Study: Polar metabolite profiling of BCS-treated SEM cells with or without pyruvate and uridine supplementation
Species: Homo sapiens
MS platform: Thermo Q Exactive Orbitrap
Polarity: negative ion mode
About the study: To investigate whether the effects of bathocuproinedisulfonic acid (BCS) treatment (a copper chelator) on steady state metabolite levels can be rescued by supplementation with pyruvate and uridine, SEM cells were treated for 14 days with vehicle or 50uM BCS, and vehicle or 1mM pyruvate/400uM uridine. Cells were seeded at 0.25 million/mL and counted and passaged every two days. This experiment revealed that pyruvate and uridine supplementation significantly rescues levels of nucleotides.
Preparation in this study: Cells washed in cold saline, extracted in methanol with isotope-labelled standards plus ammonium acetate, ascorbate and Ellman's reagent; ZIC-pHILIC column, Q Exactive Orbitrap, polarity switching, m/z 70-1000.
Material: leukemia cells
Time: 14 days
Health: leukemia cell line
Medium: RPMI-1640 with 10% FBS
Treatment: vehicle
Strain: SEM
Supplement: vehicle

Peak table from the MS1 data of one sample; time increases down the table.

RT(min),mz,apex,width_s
2.32,163.076,2.9e5,6
2.32,150.019,2.0e5,7
2.32,162.014,1.8e5,6
2.32,241.084,1.6e5,3
2.32,423.964,1.5e5,4
2.32,302.990,1.5e5,5
2.32,178.009,1.4e5,6
2.32,187.134,1.3e5,7
2.32,254.013,1.2e5,4
2.32,173.082,1.1e5,36
2.32,270.044,1.1e5,4
2.32,221.999,1.1e5,6
2.32,154.087,1.1e5,7
2.32,425.081,9.6e4,4
2.32,399.048,9.2e4,4
2.32,156.983,9.1e4,7
2.32,529.997,8.4e4,5
2.32,355.224,7.9e4,6
2.32,213.113,7.0e4,22
2.32,123.008,7.0e4,15
2.32,257.176,6.6e4,7
2.32,281.160,6.4e4,4
2.32,231.123,6.4e4,4
2.32,113.024,6.3e4,19
2.32,525.963,6.3e4,4
2.32,301.974,5.8e4,7
2.32,250.054,5.7e4,7
2.34,443.037,3.4e5,4
2.34,545.972,1.3e5,6
2.34,434.022,8.4e4,5
2.34,334.050,6.1e4,4
2.34,165.067,1.4e6,6
2.34,121.041,1.3e6,4
2.34,214.145,1.3e6,4
2.34,237.051,1.2e6,4
2.34,177.030,9.7e5,6
2.34,149.035,9.3e5,4
2.34,515.980,9.3e5,4
2.34,518.050,7.9e5,3
2.34,461.040,5.6e5,4
2.34,490.881,5.1e5,4
2.34,183.102,4.9e5,6
2.34,173.118,4.6e5,6
2.34,157.087,4.2e5,12
2.34,256.155,3.2e5,4
2.34,169.087,2.4e5,9
2.34,373.991,2.4e5,4
2.34,398.230,2.3e5,4
2.34,199.007,2.2e5,12
2.34,232.024,2.1e5,3
2.34,122.025,2.1e5,9
2.34,185.082,2.0e5,25
2.34,421.017,1.9e5,3
2.34,258.171,1.9e5,6
2.34,199.097,1.9e5,18
2.34,381.001,1.9e5,5
2.34,131.071,1.8e5,12
2.34,219.023,1.6e5,6
2.34,171.066,1.6e5,83
2.34,151.051,1.6e5,4
2.34,110.991,1.5e5,7
2.34,254.698,1.3e5,6
2.34,435.033,1.2e5,6
2.34,198.990,1.2e5,24
2.34,471.991,1.2e5,3
2.34,475.109,1.1e5,2
2.34,185.987,1.0e5,44
2.34,167.046,9.9e4,6
2.34,133.012,9.7e4,6
2.34,464.301,9.6e4,4
2.34,428.002,8.7e4,4
2.34,526.164,8.5e4,4
2.34,385.034,8.0e4,6
2.34,109.040,7.9e4,32
2.34,362.994,7.5e4,5
2.34,263.013,6.8e4,4
2.34,244.155,6.7e4,4
2.34,581.924,6.7e4,6
2.34,229.023,6.1e4,4
2.34,315.181,5.9e4,3
2.36,549.949,1.8e5,5
2.36,339.156,6.7e4,3
2.36,514.673,6.7e4,3
2.36,259.033,5.9e4,8
2.37,143.071,2.0e5,95
2.37,184.961,1.5e5,6
2.37,483.022,1.2e5,15
2.37,429.022,1.1e5,6
2.37,146.025,9.8e4,21
2.37,113.061,7.4e4,48
2.39,75.009,1.2e6,63
2.39,243.160,9.1e4,6
2.39,178.980,8.4e4,6
2.39,348.977,7.1e4,6
2.39,768.555,5.9e4,11
2.44,93.034,2.7e5,30
2.44,172.991,1.6e5,12
2.44,187.061,1.1e5,29
2.44,179.003,1.0e5,12
2.44,213.964,6.7e4,8
